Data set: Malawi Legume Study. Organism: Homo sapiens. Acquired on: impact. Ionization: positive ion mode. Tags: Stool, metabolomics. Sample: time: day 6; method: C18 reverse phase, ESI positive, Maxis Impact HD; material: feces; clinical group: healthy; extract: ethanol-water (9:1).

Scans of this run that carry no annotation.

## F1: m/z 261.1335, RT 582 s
> (90.957,13%)
> (90.977,23%)
> (126.029,13%)
> (134.998,7%)
> (161.063,10%)
> (179.129,12%)
> (216.068,9%)
> (231.158,7%)
> (232.113,8%)
> (261.134,100%)

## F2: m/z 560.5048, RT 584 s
> (134.019,5%)
> (135.001,7%)
> (183.137,5%)
> (213.983,5%)
> (226.953,11%)
> (295.905,6%)
> (425.214,6%)
> (515.324,8%)
> (558.507,9%)
> (560.509,100%)

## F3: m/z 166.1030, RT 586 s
> (84.045,6%)
> (124.088,79%)
> (125.069,6%)
> (125.086,9%)
> (148.088,8%)
> (150.066,4%)
> (166.099,100%)

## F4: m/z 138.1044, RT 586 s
> (78.060,7%)
> (81.043,4%)
> (96.056,4%)
> (97.070,7%)
> (138.104,100%)

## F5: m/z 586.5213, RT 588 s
> (137.057,20%)
> (195.973,22%)
> (263.954,29%)
> (280.314,21%)
> (381.244,20%)
> (494.899,33%)
> (583.390,40%)
> (583.907,24%)
> (584.405,30%)
> (586.525,100%)

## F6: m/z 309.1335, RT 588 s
> (90.974,10%)
> (152.055,5%)
> (173.991,6%)
> (175.035,6%)
> (184.890,9%)
> (237.117,10%)
> (246.090,5%)
> (307.136,13%)
> (307.203,10%)
> (309.134,100%)

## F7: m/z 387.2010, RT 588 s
> (80.948,9%)
> (87.978,7%)
> (172.012,7%)
> (183.064,11%)
> (218.933,11%)
> (341.192,11%)
> (385.189,13%)
> (385.257,26%)
> (385.295,14%)
> (387.202,100%)

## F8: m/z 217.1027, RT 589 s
> (80.949,100%)
> (82.945,40%)
> (84.083,26%)
> (90.975,91%)
> (105.071,52%)
> (141.050,27%)
> (173.983,21%)
> (175.100,20%)
> (179.031,21%)
> (199.073,22%)

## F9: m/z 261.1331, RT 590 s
> (90.973,19%)
> (126.028,19%)
> (140.098,8%)
> (155.970,7%)
> (158.968,13%)
> (161.104,10%)
> (193.067,7%)
> (226.980,7%)
> (233.912,7%)
> (261.132,100%)

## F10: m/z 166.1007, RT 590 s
> (107.062,4%)
> (124.088,81%)
> (125.082,10%)
> (148.095,4%)
> (166.099,100%)

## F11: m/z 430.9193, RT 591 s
> (90.977,32%)
> (158.967,19%)
> (165.091,15%)
> (226.953,100%)
> (243.946,9%)
> (295.905,8%)
> (365.130,11%)
> (428.309,24%)
> (429.234,11%)
> (429.293,48%)

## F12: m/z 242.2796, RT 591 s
> (90.976,65%)
> (106.951,100%)
> (107.969,44%)
> (114.986,56%)
> (152.965,71%)
> (173.986,62%)
> (185.086,53%)
> (195.973,67%)
> (215.140,42%)
> (219.020,51%)

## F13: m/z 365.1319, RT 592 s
> (90.976,32%)
> (123.030,4%)
> (158.966,52%)
> (226.952,32%)
> (227.961,6%)
> (277.178,5%)
> (297.039,7%)
> (363.171,6%)
> (363.224,7%)
> (365.137,100%)

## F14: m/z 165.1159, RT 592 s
> (84.044,5%)
> (122.069,6%)
> (123.089,6%)
> (124.087,100%)
> (125.068,6%)
> (125.091,5%)
> (136.071,4%)
> (148.090,4%)
> (149.085,5%)
> (165.114,44%)

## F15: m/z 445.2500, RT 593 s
> (101.066,7%)
> (195.973,15%)
> (263.965,8%)
> (332.954,8%)
> (345.187,7%)
> (399.248,9%)
> (443.225,11%)
> (443.304,18%)
> (443.342,66%)
> (445.244,100%)

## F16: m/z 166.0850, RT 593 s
> (84.044,6%)
> (124.056,5%)
> (124.087,100%)
> (125.071,12%)
> (148.089,8%)

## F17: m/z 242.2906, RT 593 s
> (87.980,9%)
> (90.976,7%)
> (103.005,7%)
> (107.966,8%)
> (137.107,7%)
> (139.098,7%)
> (157.056,6%)
> (172.980,7%)
> (201.117,7%)
> (242.287,100%)

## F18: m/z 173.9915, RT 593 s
> (87.977,60%)
> (90.066,100%)
> (135.057,45%)
> (135.083,67%)
> (159.092,40%)
> (173.989,93%)

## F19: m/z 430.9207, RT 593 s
> (90.977,44%)
> (158.962,49%)
> (172.994,9%)
> (174.978,9%)
> (191.016,11%)
> (226.953,100%)
> (263.956,12%)
> (428.312,29%)
> (429.288,59%)
> (429.323,24%)

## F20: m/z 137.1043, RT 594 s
> (80.948,61%)
> (81.070,100%)
> (96.044,70%)
> (98.095,79%)
> (109.085,97%)
> (133.980,61%)

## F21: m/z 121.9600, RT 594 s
> (83.060,100%)

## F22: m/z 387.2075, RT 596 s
> (82.026,7%)
> (191.016,8%)
> (241.800,8%)
> (255.103,7%)
> (339.345,7%)
> (341.200,13%)
> (353.919,8%)
> (385.256,39%)
> (385.304,19%)
> (387.203,100%)

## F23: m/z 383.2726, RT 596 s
> (80.947,52%)
> (87.047,40%)
> (95.086,37%)
> (196.102,35%)
> (234.039,36%)
> (246.087,35%)
> (255.119,35%)
> (256.966,42%)
> (381.133,75%)
> (381.195,100%)

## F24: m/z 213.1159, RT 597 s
> (148.083,6%)
> (152.011,7%)
> (153.111,9%)
> (169.086,12%)
> (170.173,8%)
> (172.094,12%)
> (187.097,7%)
> (195.007,12%)
> (211.120,8%)
> (213.112,100%)

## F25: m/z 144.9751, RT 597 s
> (121.966,100%)
> (123.962,6%)
> (131.963,12%)

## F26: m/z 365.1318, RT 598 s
> (90.975,37%)
> (122.099,9%)
> (158.965,61%)
> (163.001,14%)
> (170.030,9%)
> (226.952,100%)
> (230.004,7%)
> (253.929,8%)
> (321.920,8%)
> (363.163,15%)

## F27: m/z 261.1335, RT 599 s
> (90.978,14%)
> (99.060,5%)
> (108.985,5%)
> (126.029,18%)
> (146.849,5%)
> (166.102,5%)
> (207.106,6%)
> (243.992,5%)
> (259.189,5%)
> (261.133,100%)

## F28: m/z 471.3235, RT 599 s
> (80.950,67%)
> (90.978,92%)
> (164.087,44%)
> (233.027,37%)
> (259.004,100%)
> (303.130,36%)
> (337.103,43%)
> (401.327,49%)
> (469.260,64%)
> (469.300,52%)

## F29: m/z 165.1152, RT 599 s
> (84.043,7%)
> (107.062,7%)
> (112.061,5%)
> (123.092,5%)
> (124.088,100%)
> (125.087,11%)
> (148.087,10%)
> (165.116,45%)

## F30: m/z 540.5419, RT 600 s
> (226.951,14%)
> (240.276,11%)
> (256.265,16%)
> (282.277,21%)
> (284.298,51%)
> (522.524,66%)
> (537.537,26%)
> (538.331,14%)
> (538.843,16%)
> (540.539,100%)

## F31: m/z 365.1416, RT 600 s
> (90.975,29%)
> (158.966,38%)
> (226.950,70%)
> (227.955,8%)
> (252.887,8%)
> (296.107,8%)
> (307.159,7%)
> (309.126,6%)
> (363.151,6%)
> (365.138,100%)

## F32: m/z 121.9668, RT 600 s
> (103.955,11%)
> (121.966,100%)

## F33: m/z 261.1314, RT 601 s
> (90.976,23%)
> (108.079,7%)
> (126.021,11%)
> (147.051,6%)
> (147.081,7%)
> (148.014,13%)
> (158.962,20%)
> (177.128,6%)
> (216.000,7%)
> (261.133,100%)

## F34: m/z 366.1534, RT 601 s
> (90.976,84%)
> (138.074,71%)
> (147.013,71%)
> (151.097,65%)
> (158.969,82%)
> (163.001,86%)
> (228.956,67%)
> (279.160,100%)
> (307.158,96%)
> (364.183,100%)

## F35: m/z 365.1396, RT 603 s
> (90.977,16%)
> (158.965,19%)
> (159.952,4%)
> (170.031,8%)
> (184.884,5%)
> (186.083,4%)
> (226.952,15%)
> (249.112,6%)
> (295.900,4%)
> (365.139,100%)

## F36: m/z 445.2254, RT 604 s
> (90.978,16%)
> (226.957,15%)
> (259.033,29%)
> (263.958,20%)
> (309.144,15%)
> (333.113,21%)
> (399.247,30%)
> (399.935,16%)
> (443.211,33%)
> (443.340,100%)

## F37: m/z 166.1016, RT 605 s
> (124.087,54%)
> (125.077,4%)
> (148.088,4%)
> (149.083,3%)
> (166.098,100%)

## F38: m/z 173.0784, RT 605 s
> (130.061,16%)
> (133.065,9%)
> (147.089,12%)
> (157.077,6%)
> (173.079,100%)

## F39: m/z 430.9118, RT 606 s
> (90.977,41%)
> (107.972,9%)
> (158.963,15%)
> (226.953,100%)
> (311.293,9%)
> (395.380,10%)
> (428.209,11%)
> (428.312,33%)
> (429.204,13%)
> (429.286,27%)

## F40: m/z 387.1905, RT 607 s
> (152.009,60%)
> (168.039,81%)
> (169.034,35%)
> (190.023,40%)
> (191.017,69%)
> (255.118,39%)
> (341.199,27%)
> (385.190,58%)
> (385.255,100%)
> (385.306,63%)

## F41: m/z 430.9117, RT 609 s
> (90.977,15%)
> (158.949,9%)
> (158.966,30%)
> (226.953,100%)
> (235.964,9%)
> (295.898,7%)
> (428.309,13%)
> (428.345,6%)
> (429.288,42%)
> (429.354,6%)

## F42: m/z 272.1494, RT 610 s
> (84.046,13%)
> (116.061,11%)
> (135.005,14%)
> (148.088,18%)
> (149.069,15%)
> (204.989,9%)
> (230.142,55%)
> (231.122,38%)
> (270.280,39%)
> (272.153,100%)

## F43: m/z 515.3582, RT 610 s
> (107.971,9%)
> (175.035,10%)
> (195.974,9%)
> (226.953,19%)
> (255.813,11%)
> (263.958,20%)
> (331.950,16%)
> (379.957,12%)
> (469.312,11%)
> (515.356,100%)

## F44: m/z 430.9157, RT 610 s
> (90.978,36%)
> (155.998,6%)
> (158.962,18%)
> (163.116,9%)
> (226.954,100%)
> (293.179,9%)
> (295.915,9%)
> (428.308,23%)
> (429.286,50%)
> (429.326,22%)

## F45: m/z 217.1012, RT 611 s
> (80.948,100%)
> (90.975,62%)
> (132.990,11%)
> (148.934,17%)
> (158.077,30%)
> (175.094,21%)
> (177.069,11%)
> (201.143,19%)

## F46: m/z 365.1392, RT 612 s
> (90.977,40%)
> (158.964,23%)
> (162.993,5%)
> (183.078,5%)
> (226.954,46%)
> (227.956,4%)
> (293.145,4%)
> (298.976,4%)
> (363.163,6%)
> (365.140,100%)

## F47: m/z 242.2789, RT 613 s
> (107.969,71%)
> (143.044,32%)
> (153.092,35%)
> (175.039,45%)
> (195.101,26%)
> (195.975,100%)
> (199.100,42%)
> (201.108,27%)
> (202.131,40%)

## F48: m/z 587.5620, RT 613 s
> (90.977,100%)
> (158.965,76%)
> (169.000,58%)
> (213.993,65%)
> (234.031,62%)
> (239.129,65%)
> (480.956,56%)
> (494.903,58%)
> (584.403,67%)
> (585.504,85%)

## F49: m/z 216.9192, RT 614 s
> (80.947,100%)
> (82.943,19%)
> (90.978,82%)
> (98.094,20%)
> (106.063,21%)
> (134.073,31%)
> (148.089,31%)
> (190.095,39%)
> (192.021,16%)

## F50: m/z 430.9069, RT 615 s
> (90.957,7%)
> (90.976,25%)
> (158.965,27%)
> (161.017,9%)
> (226.952,100%)
> (362.931,8%)
> (428.285,19%)
> (428.314,18%)
> (429.257,14%)
> (429.298,21%)

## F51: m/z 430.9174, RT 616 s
> (90.976,36%)
> (158.966,26%)
> (181.082,10%)
> (195.016,10%)
> (199.816,14%)
> (226.953,100%)
> (338.420,8%)
> (428.269,11%)
> (428.301,15%)
> (429.287,33%)

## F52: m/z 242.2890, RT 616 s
> (87.977,86%)
> (90.975,100%)
> (106.949,43%)
> (107.963,69%)
> (147.098,32%)
> (185.102,40%)
> (195.973,91%)
> (198.128,29%)
> (203.140,51%)
> (213.981,35%)

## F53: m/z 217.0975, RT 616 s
> (80.948,100%)
> (90.977,30%)
> (108.084,12%)
> (135.063,19%)
> (148.017,20%)
> (148.936,15%)
> (149.083,12%)
> (161.081,10%)
> (176.082,36%)
> (187.123,14%)

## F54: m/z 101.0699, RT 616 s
> (100.080,4%)
> (100.109,14%)
> (101.071,100%)

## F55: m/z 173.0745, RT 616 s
> (84.045,39%)
> (87.973,37%)
> (91.054,35%)
> (130.060,100%)
> (132.065,45%)
> (162.965,37%)

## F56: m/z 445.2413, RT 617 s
> (244.043,8%)
> (263.961,10%)
> (297.968,9%)
> (311.019,9%)
> (331.943,10%)
> (399.231,13%)
> (443.217,11%)
> (443.299,13%)
> (443.336,66%)
> (445.243,100%)

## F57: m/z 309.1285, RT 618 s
> (139.117,8%)
> (183.093,7%)
> (200.947,7%)
> (209.083,6%)
> (213.986,12%)
> (246.011,7%)
> (290.145,8%)
> (307.156,10%)
> (307.187,8%)
> (309.131,100%)

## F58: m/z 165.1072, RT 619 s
> (107.057,5%)
> (117.093,5%)
> (124.087,100%)
> (125.076,4%)
> (147.092,10%)

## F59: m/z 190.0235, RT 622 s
> (87.975,25%)
> (104.008,100%)
> (130.027,10%)
> (147.013,19%)
> (147.052,8%)
> (157.091,9%)
> (159.087,8%)
> (165.939,7%)
> (172.085,23%)
> (174.108,8%)

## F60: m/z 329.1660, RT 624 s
> (90.977,17%)
> (158.968,7%)
> (163.031,7%)
> (195.974,10%)
> (207.126,6%)
> (263.957,7%)
> (283.154,6%)
> (326.790,6%)
> (327.147,7%)
> (329.161,100%)
